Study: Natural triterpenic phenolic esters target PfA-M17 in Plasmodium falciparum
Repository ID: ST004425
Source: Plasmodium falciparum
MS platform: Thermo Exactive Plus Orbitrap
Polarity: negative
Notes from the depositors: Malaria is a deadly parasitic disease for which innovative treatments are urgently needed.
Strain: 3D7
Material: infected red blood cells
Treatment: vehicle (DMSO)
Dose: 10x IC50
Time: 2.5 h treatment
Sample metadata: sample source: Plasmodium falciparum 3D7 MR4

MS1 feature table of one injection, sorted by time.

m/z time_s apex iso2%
424.342 1188 5.2e5 -
337.249 1189 4.0e6 -
341.196 1189 2.8e6 -
451.354 1189 8.3e5 -
292.204 1189 6.9e5 -
364.248 1189 6.2e5 -
318.170 1189 4.8e5 -
256.228 1189 2.6e6 -
306.184 1189 7.9e5 -
661.551 1189 7.7e5 -
370.214 1190 4.1e6 30
334.238 1190 3.0e6 -
503.405 1190 9.1e5 -
561.389 1190 6.8e5 -
250.152 1190 5.9e5 -
564.437 1190 5.9e5 -
283.191 1190 1.6e6 -
405.251 1190 1.4e6 -
422.290 1190 1.4e6 -
567.436 1190 1.1e6 -
539.442 1190 5.2e5 -
397.306 1191 3.6e6 -
308.222 1191 1.6e6 -
553.421 1191 1.2e6 -
489.369 1191 1.1e6 -
325.201 1191 8.8e5 -
535.410 1191 7.6e5 -
450.346 1191 7.5e5 -
577.421 1191 6.4e5 -
407.248 1191 4.6e5 -
652.489 1191 1.5e6 -
474.390 1191 1.1e6 -
388.231 1191 1.1e6 -
650.473 1191 9.7e5 -
370.278 1191 8.8e5 -
697.583 1191 8.6e5 -
555.436 1191 7.6e5 -
638.510 1191 5.8e5 -
387.235 1191 5.7e5 -
620.462 1191 4.4e5 -
331.215 1191 4.3e5 -
651.457 1191 4.3e5 -
279.207 1192 4.8e6 -
352.249 1192 4.1e6 -
262.181 1192 1.8e6 -
583.431 1192 1.3e6 -
619.468 1192 1.2e6 -
379.259 1192 1.2e6 -
636.495 1192 1.0e6 -
562.421 1192 4.9e5 -
634.478 1192 4.1e6 -
388.270 1192 1.3e6 -
650.510 1192 6.6e5 -
346.202 1192 6.2e5 -
470.395 1192 4.9e5 -
320.222 1193 2.6e6 -
546.426 1193 9.7e5 -
403.272 1193 8.6e5 -
321.218 1193 7.5e5 -
372.230 1193 7.4e5 -
439.280 1193 6.9e5 -
622.478 1193 6.5e5 -
256.191 1194 3.6e6 -
427.316 1194 2.6e6 -
383.327 1194 1.5e6 -
523.410 1194 4.4e5 -
277.144 1194 2.8e6 -
385.306 1194 2.2e6 -
295.238 1194 1.7e6 -
578.416 1194 7.2e5 -
378.228 1195 1.9e6 -
318.207 1195 1.5e6 -
332.186 1195 1.3e6 -
385.226 1195 4.9e5 -
332.223 1195 1.6e6 -
386.290 1196 3.0e6 -
415.317 1196 2.8e6 -
306.207 1196 2.6e6 -
392.244 1196 2.5e6 -
356.280 1196 1.2e6 -
343.239 1196 1.0e6 -
307.202 1196 6.2e5 -
484.374 1197 1.3e6 -
321.212 1197 8.6e5 -
375.241 1197 6.4e5 -
293.175 1197 5.8e5 -
460.330 1197 4.5e5 -
257.165 1197 3.7e6 -
411.358 1197 3.0e6 -
319.215 1197 2.3e6 -
408.275 1197 2.3e6 17
414.304 1197 1.7e6 -
359.210 1197 1.0e6 -
373.262 1197 9.8e5 -
447.335 1197 7.0e5 -
390.260 1197 5.9e5 -
297.218 1198 3.8e6 -
399.249 1198 1.6e6 -
263.165 1198 6.3e5 -
441.405 1198 4.6e5 -
267.215 1198 4.4e5 -
441.296 1199 1.8e6 -
348.217 1199 1.2e6 -
919.228 1199 4.6e5 -
272.222 1199 4.2e6 -
254.212 1199 1.6e6 -
402.264 1199 4.9e5 -
333.194 1200 2.0e6 32
527.432 1200 1.9e6 -
490.364 1200 1.3e6 -
308.199 1200 4.6e5 -
426.297 1200 4.5e5 -
425.338 1200 3.0e6 -
299.189 1200 2.5e6 33
339.264 1200 1.5e6 -
524.369 1200 7.4e5 -
289.213 1200 7.1e5 -
689.557 1200 5.7e5 -
387.249 1200 5.4e5 -
635.547 1201 7.6e5 -
451.280 1201 7.2e5 -
669.552 1201 4.8e5 -
302.233 1201 2.3e6 -
548.442 1202 9.7e5 -
582.447 1202 8.1e5 -
441.369 1202 7.4e5 -
496.411 1202 6.3e5 -
326.247 1202 5.5e5 -
437.265 1202 5.3e5 -
252.160 1203 1.9e6 -
403.236 1203 1.4e6 33
550.458 1203 9.7e5 -
652.489 1203 5.5e5 -
355.267 1203 5.4e5 -
492.380 1203 5.3e5 -
424.270 1203 4.5e5 -
447.358 1203 4.4e5 -
301.204 1203 3.2e6 32
262.181 1203 1.5e6 -
378.264 1203 1.4e6 -
407.254 1203 8.1e5 -
498.289 1203 5.1e5 -
304.168 1204 1.7e6 -
347.233 1204 1.3e6 17
345.239 1204 1.0e6 -
371.246 1204 1.0e6 -
584.463 1204 9.8e5 -
341.280 1204 9.5e5 -
375.249 1204 7.5e5 -
306.165 1204 5.5e5 -
250.144 1204 5.1e5 -
569.452 1204 5.0e5 -
553.421 1204 5.0e5 -
417.275 1204 5.0e5 -
377.257 1204 4.4e5 -
401.337 1204 4.7e6 -
335.270 1204 2.6e6 -
423.286 1204 1.4e6 -
455.312 1204 1.3e6 -
333.231 1204 1.0e6 -
258.197 1204 9.4e5 -
269.194 1204 7.9e5 -
495.343 1204 7.4e5 -
351.205 1204 5.5e5 -
276.196 1204 4.3e5 -
449.301 1205 1.5e6 -
280.210 1205 1.1e6 -
344.199 1205 1.0e6 -
526.385 1205 9.7e5 -
389.265 1205 9.1e5 -
322.196 1205 6.3e5 -
384.275 1205 6.3e5 -
377.293 1205 4.4e5 -
264.196 1205 3.0e6 -
465.368 1205 2.1e6 -
493.327 1205 7.6e5 -
298.238 1205 5.9e5 -
430.280 1205 5.7e5 -
370.262 1206 3.9e6 34
334.286 1206 2.8e6 -
326.197 1206 7.7e5 -
402.248 1206 4.3e5 -
358.259 1206 3.2e6 -
479.384 1206 2.1e6 -
372.286 1206 1.5e6 -
358.270 1206 1.1e6 -
331.215 1206 4.9e5 -
433.270 1206 4.7e5 -
431.290 1207 6.3e5 -
365.280 1208 3.2e6 -
288.217 1208 1.7e6 -
526.458 1208 7.4e5 -
439.272 1208 5.2e5 -
327.264 1208 4.8e5 -
361.270 1208 3.1e6 -
401.257 1208 2.6e6 32
461.301 1208 1.4e6 -
422.327 1208 8.0e5 -
592.432 1208 6.7e5 -
301.249 1208 6.6e5 -
320.306 1208 5.2e5 -
292.191 1209 4.2e6 -
320.199 1209 1.9e6 -
511.374 1209 6.9e5 -
297.206 1209 6.1e5 -
338.269 1210 1.5e6 -
313.213 1210 1.4e6 -
346.238 1210 1.2e6 -
391.273 1210 1.1e6 -
373.233 1210 1.1e6 -
386.291 1210 8.0e5 -
430.327 1210 7.5e5 -
350.280 1210 5.7e5 -
261.197 1210 5.7e5 -
562.421 1210 4.6e5 -
302.233 1210 2.0e6 -
372.330 1210 1.8e6 -
554.525 1210 1.6e6 -
448.306 1210 1.4e6 -
567.437 1210 8.2e5 -
433.344 1210 8.2e5 -
265.191 1210 6.8e5 -
447.286 1210 5.3e5 -
307.202 1210 4.9e5 -
618.447 1210 4.3e5 -
393.275 1211 4.8e6 -
371.290 1211 4.2e6 -
453.296 1211 1.7e6 -
378.264 1211 1.4e6 18
484.374 1211 1.3e6 -
465.296 1211 1.2e6 -
355.296 1211 1.1e6 -
654.541 1211 1.0e6 -
450.346 1211 9.2e5 -
474.390 1211 8.4e5 -
391.260 1211 7.4e5 -
429.368 1211 7.3e5 -
251.176 1211 7.1e5 -
311.270 1211 6.9e5 -
460.330 1211 6.0e5 -
400.233 1211 5.9e5 -
565.421 1211 5.5e5 -
457.327 1211 5.2e5 -
262.181 1211 3.0e6 -
350.233 1211 2.8e6 -
296.222 1211 2.4e6 -
509.358 1211 2.2e6 -
328.248 1211 1.4e6 -
361.249 1211 1.3e6 -
454.353 1211 7.3e5 -
339.301 1211 6.9e5 -
312.181 1211 6.3e5 -
424.354 1211 5.6e5 -
424.306 1211 5.5e5 -
464.301 1211 5.4e5 -
323.270 1211 5.2e5 -
329.280 1211 5.0e5 -
414.369 1211 4.5e5 -
380.327 1211 4.4e5 -
410.301 1212 7.1e5 -
455.421 1212 7.0e5 -
430.364 1212 4.3e5 -
405.275 1213 1.6e6 -
386.302 1213 1.1e6 -
434.290 1213 1.1e6 -
398.290 1213 1.0e6 -
330.264 1213 7.8e5 -
482.359 1213 7.1e5 -
553.421 1213 5.4e5 -
368.291 1213 5.1e5 -
503.394 1213 4.7e5 -
465.368 1213 3.8e6 -
429.296 1213 3.5e6 -
412.289 1213 2.2e6 -
405.252 1213 1.9e6 30
380.243 1213 1.5e6 -
443.384 1213 5.7e5 -
491.288 1213 5.1e5 -
596.427 1213 4.9e5 -
398.254 1214 4.2e6 -
412.269 1214 2.0e6 -
313.249 1214 1.6e6 -
277.228 1214 8.5e5 -
447.322 1214 6.4e5 -
408.275 1214 2.7e6 -
497.395 1214 5.0e5 -
349.226 1214 4.9e5 -
281.194 1214 4.5e5 -
533.431 1215 3.4e6 -
435.285 1215 2.8e6 -
349.249 1215 1.8e6 -
473.277 1215 1.8e6 29
484.411 1215 1.6e6 -
310.238 1215 1.2e6 -
373.262 1215 1.2e6 -
252.160 1215 1.1e6 -
467.243 1215 1.1e6 -
390.265 1215 1.0e6 -
493.364 1215 8.9e5 -
497.322 1215 7.8e5 -
362.253 1215 5.5e5 -
255.207 1215 5.3e5 -
408.311 1215 5.2e5 -
551.478 1215 4.5e5 -
302.188 1215 3.1e6 30
345.230 1215 2.9e6 35
416.264 1215 2.0e6 -
437.301 1215 1.7e6 -
326.225 1215 1.5e6 -
515.332 1215 6.8e5 -
326.246 1215 6.7e5 -
360.252 1215 5.8e5 -
347.210 1215 5.8e5 -
444.307 1215 5.7e5 -
469.436 1215 4.9e5 -
371.254 1216 3.0e6 -
387.286 1216 1.9e6 -
469.327 1216 1.5e6 -
326.243 1216 1.2e6 -
326.241 1216 6.6e5 -
403.295 1216 6.1e5 -
580.468 1216 5.6e5 -
463.317 1217 3.8e6 -
537.426 1217 2.5e6 -
570.447 1217 1.3e6 -
439.272 1217 9.4e5 -
424.342 1217 9.1e5 -
415.353 1217 6.5e5 -
640.489 1217 4.4e5 -
624.494 1217 1.1e6 -
347.233 1217 1.0e6 -
376.231 1217 8.8e5 -
401.265 1217 8.4e5 -
329.244 1218 1.2e6 -
703.455 1218 1.1e6 -
669.450 1218 1.1e6 -
575.408 1218 4.7e5 -
326.306 1218 2.4e6 -
334.238 1219 1.9e6 -
689.476 1219 1.1e6 -
621.450 1219 9.0e5 -
721.466 1219 5.2e5 -
633.450 1219 4.8e5 -
732.510 1219 3.2e6 -
375.264 1219 2.0e6 -
441.111 1219 1.3e6 -
663.424 1219 9.9e5 -
422.290 1219 8.9e5 -
635.429 1219 5.7e5 -
502.333 1219 5.3e5 -
563.408 1220 1.1e6 -
433.246 1220 7.7e5 -
605.419 1220 5.1e5 -
466.364 1221 1.2e6 -
332.223 1222 4.6e6 -
341.280 1222 1.8e6 -
335.228 1222 1.1e6 -
568.541 1222 9.7e5 -
451.353 1222 9.5e5 -
410.290 1222 4.3e5 -
401.301 1222 3.8e6 -
333.231 1222 3.1e6 -
461.301 1222 1.5e6 -
694.536 1222 1.1e6 -
250.181 1222 1.1e6 -
346.201 1222 9.4e5 -
479.312 1222 8.6e5 -
638.510 1222 7.2e5 -
623.463 1222 6.6e5 -
368.199 1222 5.5e5 -
331.260 1222 4.7e5 -
377.257 1222 4.4e5 -
420.275 1222 4.3e5 -
375.241 1223 1.5e6 27
465.296 1223 1.5e6 -
320.222 1223 1.4e6 -
308.222 1223 1.3e6 -
405.252 1223 1.2e6 32
267.207 1223 1.0e6 -
446.273 1223 8.8e5 -
680.520 1223 8.6e5 -
279.243 1223 8.3e5 -
710.531 1223 7.1e5 -
381.311 1223 4.9e5 -
354.264 1223 3.6e6 -
437.337 1223 1.8e6 -
640.489 1223 4.8e5 -
302.233 1224 3.1e6 -
263.165 1224 1.1e6 -
349.249 1224 2.0e6 -
364.260 1224 6.4e5 -
400.270 1224 6.1e5 -
337.207 1224 5.1e5 -
265.179 1224 4.6e5 -
335.210 1225 1.5e6 -
438.358 1226 3.2e6 -
297.152 1226 3.7e6 5
343.296 1227 3.7e6 -
298.238 1227 1.2e6 -
269.212 1227 9.1e5 -
